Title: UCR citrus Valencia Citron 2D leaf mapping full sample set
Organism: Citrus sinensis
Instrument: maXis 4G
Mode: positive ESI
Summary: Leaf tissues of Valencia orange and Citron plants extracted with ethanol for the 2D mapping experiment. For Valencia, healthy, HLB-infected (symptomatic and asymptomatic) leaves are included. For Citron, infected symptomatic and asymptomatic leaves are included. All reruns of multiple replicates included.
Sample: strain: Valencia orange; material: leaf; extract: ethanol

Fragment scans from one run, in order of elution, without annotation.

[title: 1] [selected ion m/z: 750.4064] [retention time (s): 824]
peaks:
(712.384,149);(711.382,435);(710.383,390);(709.380,999);(695.350,36);
(694.351,54);(693.347,54);(331.143,44)
END

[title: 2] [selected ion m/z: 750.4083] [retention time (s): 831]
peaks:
(713.400,47);(712.373,123);(711.376,381);(710.382,359);(709.380,999);
(708.949,44);(694.316,39);(694.278,44);(693.352,159);(689.777,41);
(631.434,50);(492.175,43);(489.169,40);(472.150,44);(432.124,37);
(431.128,37);(335.054,59);(331.140,72);(253.101,41);(253.053,46);
(221.101,39);(219.094,43)
END

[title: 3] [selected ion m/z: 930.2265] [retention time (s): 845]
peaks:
(930.225,999);(448.123,50);(447.122,90);(445.111,90);(431.092,55);
(374.098,114);(373.094,64);(372.099,120);(371.102,185);(363.033,74);
(361.030,54);(357.070,102);(356.072,152);(355.066,95);(300.061,136);
(298.083,50);(297.090,66);(286.006,62);(285.014,78);(269.001,63);
(225.037,107);(211.007,55)
END

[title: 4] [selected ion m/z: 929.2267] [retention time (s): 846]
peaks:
(929.225,999);(447.123,88);(446.121,88);(433.082,65);(429.080,74);
(373.097,148);(372.107,222);(371.099,219);(371.061,68);(361.025,80);
(360.030,119);(359.034,91);(357.064,106);(355.071,152);(300.062,90);
(299.070,113);(297.081,90);(283.115,68);(281.054,67);(269.000,64);
(226.045,84);(225.046,157)
END

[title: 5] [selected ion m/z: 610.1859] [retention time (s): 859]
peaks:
(610.182,708);(577.143,81);(415.042,140);(400.984,71);(374.075,92);
(373.076,104);(371.097,74);(357.073,205);(356.072,271);(355.070,999);
(301.056,96);(300.064,89);(299.059,401);(285.010,319);(283.028,89);
(281.050,152);(268.990,107);(266.998,129);(241.092,74);(240.099,149);
(239.096,381);(221.081,177)
END

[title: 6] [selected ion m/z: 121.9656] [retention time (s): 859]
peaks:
(122.088,40);(122.062,53);(121.966,999)
END

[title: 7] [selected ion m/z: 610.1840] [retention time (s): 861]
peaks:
(610.182,616);(578.118,77);(577.131,148);(489.052,54);(419.004,83);
(417.040,66);(415.036,154);(371.094,67);(357.069,288);(356.070,395);
(355.070,999);(301.055,75);(299.068,256);(286.007,117);(285.008,270);
(281.049,114);(267.004,143);(240.099,97);(239.094,411);(221.086,169);
(169.050,58);(167.059,139)
END

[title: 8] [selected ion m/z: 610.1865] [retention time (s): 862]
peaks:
(610.191,666);(578.138,135);(478.760,102);(374.082,132);(373.079,188);
(372.104,122);(371.096,139);(358.073,135);(357.069,122);(356.066,257);
(355.071,999);(300.057,139);(299.056,254);(298.878,99);(285.007,195);
(281.054,181);(272.973,102);(239.102,142);(215.994,165);(173.985,195);
(167.057,297);(150.053,105)
END

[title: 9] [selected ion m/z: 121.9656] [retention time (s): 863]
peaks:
(121.965,999);(94.066,21);(82.934,19);(75.948,12)
END

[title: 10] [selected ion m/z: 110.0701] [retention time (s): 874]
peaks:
(110.069,999);(97.010,119);(88.008,66);(80.937,30);(78.997,101)
END

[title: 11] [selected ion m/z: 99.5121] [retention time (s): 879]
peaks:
(98.007,542);(97.010,999);(92.943,54);(89.001,135);(88.004,801);
(83.998,54);(78.998,183);(74.938,74)
END

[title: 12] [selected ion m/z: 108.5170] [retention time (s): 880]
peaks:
(106.014,175);(98.945,190);(98.014,999);(97.010,288);(89.009,95);
(88.005,259);(87.004,54);(85.004,92);(84.001,71)
END

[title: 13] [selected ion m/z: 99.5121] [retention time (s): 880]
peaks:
(98.005,232);(97.009,999);(89.001,214);(88.004,369);(78.999,66);
(74.935,34)
END

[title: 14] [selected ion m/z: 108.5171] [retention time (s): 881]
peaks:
(106.039,84);(106.013,227);(101.013,266);(100.011,175);(99.948,246);
(98.035,169);(98.013,798);(97.012,376);(96.009,999);(95.011,214);
(88.950,136);(88.045,208);(88.003,162);(87.004,746);(84.011,240);
(80.931,136);(79.996,162);(78.998,246);(77.997,578)
END

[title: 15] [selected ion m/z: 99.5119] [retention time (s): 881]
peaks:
(98.006,338);(97.009,999);(96.011,86);(93.998,38);(90.004,44);
(89.000,237);(88.003,665);(87.004,119);(82.930,38);(79.994,37);
(78.998,164)
END

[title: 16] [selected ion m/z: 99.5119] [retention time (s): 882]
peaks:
(98.007,374);(97.984,33);(97.028,188);(97.010,999);(96.007,471);
(94.944,37);(90.947,61);(89.002,246);(88.024,95);(88.003,583);
(87.004,632);(80.931,33);(79.996,46);(79.000,363);(78.100,40);
(77.999,47);(76.933,52)
END

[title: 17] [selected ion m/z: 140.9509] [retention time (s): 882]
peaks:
(140.951,999);(138.966,39);(135.948,50);(132.960,57);(126.969,68);
(123.958,41);(120.951,28);(118.943,56);(117.978,52);(116.983,116);
(113.964,177);(111.965,38);(111.947,35);(108.959,34);(107.951,53);
(98.973,67);(96.979,45);(90.945,126);(88.934,53);(87.943,32);
(84.949,28);(84.928,27)
END

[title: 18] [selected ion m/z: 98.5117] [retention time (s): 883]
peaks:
(97.010,238);(96.009,594);(90.945,61);(88.005,138);(87.003,999);
(82.996,49);(77.999,151)
END

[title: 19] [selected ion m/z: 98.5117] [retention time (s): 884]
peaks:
(97.010,116);(96.009,828);(90.946,45);(88.004,119);(87.090,33);
(87.004,999);(77.999,191)
END

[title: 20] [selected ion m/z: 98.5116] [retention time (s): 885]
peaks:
(97.008,138);(96.009,543);(88.023,38);(88.005,103);(87.003,999);
(78.002,45)
END

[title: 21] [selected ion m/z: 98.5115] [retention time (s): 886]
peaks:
(97.011,285);(96.009,576);(95.012,38);(91.911,34);(88.022,56);
(88.002,52);(87.004,999);(86.006,68);(82.994,33);(77.998,83)
END

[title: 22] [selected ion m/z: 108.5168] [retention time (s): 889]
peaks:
(106.031,66);(97.995,58);(97.028,197);(96.008,265);(95.011,107);
(88.026,58);(87.003,999);(85.007,64);(77.998,78);(77.015,60);
(76.998,58)
END

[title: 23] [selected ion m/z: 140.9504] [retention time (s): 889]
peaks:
(140.951,999);(134.992,90);(130.963,115);(128.970,54);(128.951,123);
(118.989,72);(118.936,59);(118.012,77);(117.959,79);(116.987,305);
(116.001,67);(115.981,92);(113.963,161);(107.949,64);(100.945,118);
(99.976,74);(98.976,297);(90.948,108);(88.931,97);(84.937,74);
(83.926,61);(82.028,74)
END

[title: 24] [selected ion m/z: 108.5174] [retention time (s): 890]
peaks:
(106.035,172);(105.014,125);(100.940,41);(99.014,39);(97.028,256);
(97.010,48);(96.009,524);(95.012,87);(90.945,61);(88.952,48);
(88.022,97);(87.003,999);(86.006,108);(82.994,44);(78.911,66);
(77.999,278)
END

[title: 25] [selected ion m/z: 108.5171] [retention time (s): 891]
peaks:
(106.012,43);(101.019,48);(99.947,131);(99.027,50);(99.013,34);
(98.949,41);(98.016,78);(97.027,226);(96.008,754);(95.010,97);
(91.057,41);(91.003,38);(90.987,40);(89.943,38);(87.004,999);
(86.004,242);(78.083,31);(78.000,164)
END

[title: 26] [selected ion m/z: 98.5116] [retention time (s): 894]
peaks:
(97.011,39);(96.009,487);(95.011,52);(90.946,37);(88.003,51);
(87.004,999);(77.998,190)
END

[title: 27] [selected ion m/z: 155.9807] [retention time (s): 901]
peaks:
(150.968,999);(142.960,171);(132.958,544);(128.950,193);(117.937,81);
(116.930,124);(113.963,94);(111.981,184);(108.953,94);(101.938,129);
(100.947,107);(74.949,137)
END
